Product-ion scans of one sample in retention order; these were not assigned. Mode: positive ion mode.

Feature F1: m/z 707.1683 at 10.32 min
* {707.1748, 100}
* {568.8486, 7}
* {550.2526, 7}
* {357.0663, 12}
* {355.0600, 7}
* {343.0263, 8}
* {266.9849, 7}
* {223.0657, 8}
* {166.9851, 10}
* {86.0902, 7}

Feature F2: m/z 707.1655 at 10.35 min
* {707.1725, 100}
* {705.4783, 17}
* {668.7836, 7}
* {346.7855, 11}
* {326.8501, 7}
* {299.0854, 7}
* {298.0930, 6}
* {242.8344, 7}
* {184.0757, 6}
* {80.9471, 7}

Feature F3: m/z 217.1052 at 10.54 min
* {217.1029, 100}
* {190.1253, 8}
* {174.9512, 17}
* {158.1159, 9}
* {151.9433, 8}
* {135.9271, 13}
* {133.9691, 14}
* {133.9299, 6}

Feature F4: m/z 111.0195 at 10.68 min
* {109.0140, 16}
* {107.0141, 15}
* {106.0179, 20}
* {100.0091, 27}
* {97.0098, 100}
* {89.8920, 15}
* {89.0050, 12}
* {88.0035, 66}
* {84.9462, 10}
* {78.9973, 13}

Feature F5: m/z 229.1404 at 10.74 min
* {229.1418, 100}
* {204.9867, 6}
* {195.0845, 7}
* {189.9586, 5}
* {186.9834, 12}
* {184.8891, 9}
* {163.9651, 13}
* {90.9818, 8}

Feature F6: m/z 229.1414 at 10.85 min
* {229.1399, 100}
* {189.1072, 10}
* {163.9631, 12}
* {159.9585, 7}
* {132.9658, 9}
* {124.1179, 7}
* {119.9751, 9}
* {82.0645, 5}

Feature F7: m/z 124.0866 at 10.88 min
* {124.0861, 100}
* {83.0639, 2}

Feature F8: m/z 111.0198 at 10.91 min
* {111.0178, 9}
* {109.0191, 36}
* {107.0121, 17}
* {106.0154, 45}
* {101.9318, 6}
* {100.0136, 12}
* {98.9971, 7}
* {97.0095, 100}
* {88.0037, 33}

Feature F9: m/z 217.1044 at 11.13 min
* {217.1058, 100}
* {192.9530, 4}
* {176.1047, 11}
* {135.9296, 4}
* {133.9304, 11}
* {90.9798, 3}
* {80.9455, 24}

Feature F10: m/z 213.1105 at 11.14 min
* {213.1143, 100}
* {173.0947, 9}

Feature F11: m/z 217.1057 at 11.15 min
* {217.1038, 100}
* {204.0444, 5}
* {176.9569, 8}
* {174.9543, 3}
* {158.9615, 5}
* {151.9380, 6}
* {150.9202, 6}
* {111.1186, 6}
* {90.9762, 7}
* {80.9476, 14}

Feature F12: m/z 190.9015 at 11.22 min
* {190.9022, 100}
* {174.0697, 39}
* {151.1184, 27}
* {147.0447, 32}
* {146.9154, 36}
* {125.0695, 30}
* {124.0926, 49}
* {119.0462, 26}
* {107.0621, 34}
* {80.9452, 31}

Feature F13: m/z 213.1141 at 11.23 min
* {213.1139, 100}
* {170.1102, 11}
* {131.0620, 15}

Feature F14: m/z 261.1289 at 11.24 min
* {261.1283, 100}
* {220.8660, 11}
* {203.0760, 18}
* {194.0149, 5}
* {189.0630, 12}
* {143.0852, 9}
* {80.9478, 18}
* {79.0007, 8}

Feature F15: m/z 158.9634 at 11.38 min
* {158.9655, 7}
* {116.9734, 5}
* {101.0055, 7}
* {91.9819, 14}
* {90.9766, 100}

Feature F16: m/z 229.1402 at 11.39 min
* {229.1411, 100}
* {213.1300, 4}
* {186.9785, 9}
* {185.8828, 3}
* {181.9569, 4}
* {178.9690, 3}
* {163.9655, 10}
* {163.9430, 4}
* {149.0732, 3}
* {119.9732, 7}

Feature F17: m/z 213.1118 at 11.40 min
* {213.1130, 100}
* {172.0934, 13}

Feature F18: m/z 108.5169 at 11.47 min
* {92.9455, 100}

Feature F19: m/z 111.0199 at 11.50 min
* {109.0153, 41}
* {107.0140, 15}
* {106.0143, 87}
* {100.0131, 44}
* {99.0136, 22}
* {98.0076, 15}
* {97.0094, 100}
* {96.9869, 16}
* {88.9986, 18}
* {88.0047, 59}

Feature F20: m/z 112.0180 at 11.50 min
* {112.0172, 13}
* {109.0189, 29}
* {107.0113, 15}
* {106.0143, 76}
* {100.0133, 28}
* {98.0083, 54}
* {97.0101, 87}
* {88.9983, 18}
* {88.9865, 13}
* {88.0042, 100}

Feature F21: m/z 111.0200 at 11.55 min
* {111.0205, 27}
* {109.0169, 34}
* {106.0459, 11}
* {106.0102, 11}
* {100.0133, 32}
* {99.0133, 11}
* {97.0100, 100}
* {89.0003, 11}
* {88.0028, 47}
* {78.9983, 29}

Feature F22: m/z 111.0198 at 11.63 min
* {109.0171, 67}
* {106.0013, 21}
* {101.0602, 10}
* {97.0102, 100}
* {88.0026, 45}
* {86.9840, 19}
* {78.9987, 38}

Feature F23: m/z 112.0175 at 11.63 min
* {110.0146, 18}
* {109.0178, 32}
* {107.0077, 9}
* {106.0113, 44}
* {101.0106, 22}
* {99.9888, 9}
* {98.0103, 21}
* {97.0088, 100}
* {88.0038, 78}
* {84.9922, 9}

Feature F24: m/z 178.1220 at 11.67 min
* {178.1194, 100}
* {160.9594, 9}
* {159.0935, 9}
* {137.9234, 9}
* {135.9287, 15}
* {119.0472, 14}
* {110.0850, 11}

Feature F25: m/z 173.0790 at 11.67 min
* {173.0764, 100}
* {157.0875, 7}
* {155.9929, 5}
* {131.0610, 12}
* {130.0591, 38}
* {90.9772, 13}

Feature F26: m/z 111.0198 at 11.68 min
* {109.0177, 34}
* {106.0142, 81}
* {101.9410, 12}
* {100.0132, 78}
* {98.0060, 13}
* {97.0088, 100}
* {89.0029, 17}
* {88.0037, 78}
* {79.9985, 12}
* {78.9981, 11}

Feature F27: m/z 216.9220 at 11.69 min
* {176.1065, 21}
* {174.9567, 13}
* {171.9518, 55}
* {154.9354, 21}
* {153.9372, 25}
* {151.9378, 32}
* {148.9362, 23}
* {109.1001, 24}
* {90.9785, 14}
* {80.9470, 100}

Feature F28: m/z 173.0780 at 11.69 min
* {173.0788, 100}
* {133.0766, 21}
* {130.0691, 14}
* {113.0665, 9}

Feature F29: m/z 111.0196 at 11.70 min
* {111.0170, 16}
* {109.0193, 12}
* {107.0158, 21}
* {106.0141, 47}
* {100.0114, 52}
* {98.0081, 13}
* {97.0091, 65}
* {89.0011, 28}
* {88.0044, 100}
* {75.9105, 16}

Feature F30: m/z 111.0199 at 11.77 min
* {109.0157, 20}
* {106.0141, 100}
* {102.9540, 20}
* {100.0138, 62}
* {98.9610, 11}
* {98.0054, 74}
* {97.0096, 92}
* {89.0021, 34}
* {88.0034, 32}
* {78.9981, 17}

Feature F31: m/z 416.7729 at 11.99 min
* {369.7693, 9}
* {242.8436, 8}
* {215.1236, 12}
* {190.8992, 23}
* {182.8711, 9}
* {140.9007, 8}
* {107.9644, 9}
* {90.9760, 19}
* {82.9433, 23}
* {80.9475, 100}

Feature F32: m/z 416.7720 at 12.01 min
* {415.2217, 17}
* {397.3302, 16}
* {370.7888, 17}
* {259.1199, 16}
* {249.0819, 17}
* {216.9210, 14}
* {192.9004, 18}
* {190.8991, 26}
* {150.0680, 22}
* {80.9476, 100}

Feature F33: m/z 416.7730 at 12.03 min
* {415.2427, 11}
* {415.1444, 12}
* {414.3269, 14}
* {208.9074, 11}
* {190.8996, 50}
* {184.8985, 16}
* {107.9632, 15}
* {87.9761, 10}
* {82.9444, 19}
* {80.9483, 100}

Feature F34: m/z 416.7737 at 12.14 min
* {398.1213, 14}
* {396.0221, 12}
* {369.7862, 12}
* {348.9428, 10}
* {312.8296, 10}
* {246.9056, 11}
* {135.9694, 10}
* {90.9760, 25}
* {82.9434, 21}
* {80.9480, 100}

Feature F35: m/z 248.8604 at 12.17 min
* {247.1909, 9}
* {247.1392, 5}
* {230.1363, 9}
* {191.0580, 7}
* {190.0149, 9}
* {189.1111, 22}
* {124.0864, 100}
* {107.9658, 17}
* {82.9408, 11}
* {80.9465, 47}

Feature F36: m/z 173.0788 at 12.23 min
* {173.0788, 100}
* {145.0744, 5}
* {133.9251, 5}
* {132.9866, 6}
* {131.9297, 4}
* {130.0603, 24}

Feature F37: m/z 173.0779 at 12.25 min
* {173.0775, 100}
* {151.9345, 8}
* {130.0639, 8}
* {113.0315, 15}
* {91.8879, 7}

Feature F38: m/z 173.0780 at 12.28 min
* {173.0756, 100}
* {130.0596, 10}
* {130.0038, 9}
* {91.9608, 6}

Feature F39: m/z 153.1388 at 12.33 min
* {153.1403, 100}
* {135.9270, 15}
* {110.0762, 9}
* {98.0102, 13}

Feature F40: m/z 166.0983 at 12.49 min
* {166.0996, 100}
* {125.0904, 17}
* {125.0669, 11}
* {124.0889, 55}
* {107.0581, 12}
* {80.9462, 20}

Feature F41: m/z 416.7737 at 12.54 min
* {410.7668, 10}
* {290.9441, 12}
* {281.8419, 11}
* {278.8067, 14}
* {250.9668, 16}
* {218.9181, 15}
* {190.9022, 31}
* {107.9595, 10}
* {82.9467, 12}
* {80.9465, 100}

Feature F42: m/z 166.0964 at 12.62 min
* {166.0991, 100}
* {151.0099, 8}
* {149.0636, 7}
* {125.0793, 12}
* {124.0872, 29}
* {123.9974, 4}
* {109.0639, 5}
* {83.0549, 4}
* {81.0420, 4}
* {80.9473, 5}

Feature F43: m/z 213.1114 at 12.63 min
* {213.1105, 100}
* {182.8681, 8}
* {171.9455, 4}

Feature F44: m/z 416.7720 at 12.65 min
* {368.7939, 18}
* {224.8660, 9}
* {206.8917, 10}
* {190.9023, 17}
* {162.9965, 13}
* {138.0992, 11}
* {90.9728, 19}
* {88.9956, 10}
* {82.9432, 15}
* {80.9471, 100}

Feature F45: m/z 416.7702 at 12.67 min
* {415.2429, 10}
* {357.1980, 9}
* {295.0916, 10}
* {191.9111, 10}
* {190.9029, 19}
* {190.0089, 8}
* {178.9679, 11}
* {162.9967, 16}
* {136.9849, 10}
* {80.9468, 100}

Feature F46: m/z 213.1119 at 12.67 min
* {213.1096, 100}
* {193.9427, 9}
* {133.0769, 11}
* {130.0617, 6}
* {126.1101, 11}
* {96.9274, 8}

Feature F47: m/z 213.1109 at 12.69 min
* {213.1120, 100}
* {171.0950, 5}
* {152.1090, 8}
* {133.0704, 9}

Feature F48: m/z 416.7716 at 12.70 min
* {358.7504, 12}
* {355.0319, 15}
* {310.8362, 16}
* {267.1465, 11}
* {248.8416, 13}
* {247.0013, 15}
* {184.8892, 15}
* {132.9849, 11}
* {82.9452, 41}
* {80.9479, 100}

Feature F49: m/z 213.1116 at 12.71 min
* {213.1123, 100}
* {184.1128, 8}
* {174.1043, 11}
* {170.1066, 7}
* {167.0819, 9}
* {132.0672, 9}
* {130.0894, 11}

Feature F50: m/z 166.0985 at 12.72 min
* {166.0987, 100}
* {150.0925, 6}
* {148.0877, 7}
* {125.1077, 6}
* {125.0836, 12}
* {124.0878, 10}
* {123.0929, 5}
* {108.0549, 6}
* {83.0622, 7}
* {80.9471, 15}

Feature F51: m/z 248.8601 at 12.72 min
* {247.1719, 14}
* {247.1247, 10}
* {232.1041, 12}
* {205.1461, 13}
* {191.1417, 10}
* {190.9990, 15}
* {124.0858, 44}
* {107.9644, 9}
* {90.9768, 9}
* {80.9476, 100}

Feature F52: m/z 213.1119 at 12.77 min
* {213.1122, 100}
* {177.0859, 7}
* {169.0999, 7}
* {146.0755, 8}

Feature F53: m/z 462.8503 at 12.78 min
* {461.2881, 14}
* {306.2531, 13}
* {283.0121, 13}
* {267.0601, 14}
* {226.9486, 100}
* {190.8966, 16}
* {167.0125, 15}
* {158.9584, 18}
* {90.9745, 27}
* {80.9464, 27}

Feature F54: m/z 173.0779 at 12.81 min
* {173.0784, 100}
* {159.1110, 8}
* {130.0602, 16}
* {90.9754, 5}

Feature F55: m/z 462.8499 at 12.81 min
* {423.9659, 12}
* {334.8348, 11}
* {307.9035, 13}
* {298.1275, 10}
* {293.0154, 11}
* {267.0499, 11}
* {226.9491, 100}
* {208.8858, 13}
* {158.9613, 49}
* {80.9515, 12}

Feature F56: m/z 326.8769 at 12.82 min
* {284.9104, 25}
* {279.9035, 18}
* {261.8929, 18}
* {251.9078, 14}
* {230.8706, 14}
* {220.8799, 18}
* {190.9002, 29}
* {158.9632, 95}
* {116.9695, 16}
* {90.9768, 100}

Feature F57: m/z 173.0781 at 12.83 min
* {173.0794, 100}
* {131.1243, 4}
* {130.0582, 22}
* {126.0561, 10}
* {117.0438, 4}
* {114.0489, 4}

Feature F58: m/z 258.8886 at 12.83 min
* {257.1357, 9}
* {241.2802, 17}
* {217.1221, 10}
* {216.1114, 12}
* {212.9483, 11}
* {176.1056, 9}
* {170.9956, 18}
* {117.9592, 9}
* {108.9851, 9}
* {90.9762, 100}

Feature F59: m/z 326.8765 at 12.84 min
* {279.9052, 24}
* {263.8904, 47}
* {262.8971, 17}
* {261.8983, 34}
* {238.8853, 19}
* {233.9006, 14}
* {211.0962, 13}
* {158.9648, 49}
* {90.9753, 100}
* {80.9476, 13}

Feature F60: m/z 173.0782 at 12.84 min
* {173.0787, 100}
* {155.9352, 9}
* {143.0153, 11}
* {130.0602, 5}
* {85.0784, 11}

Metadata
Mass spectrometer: maXis
Sample: run type: pooled QC
Project: CalTech murine model autism study 1st set
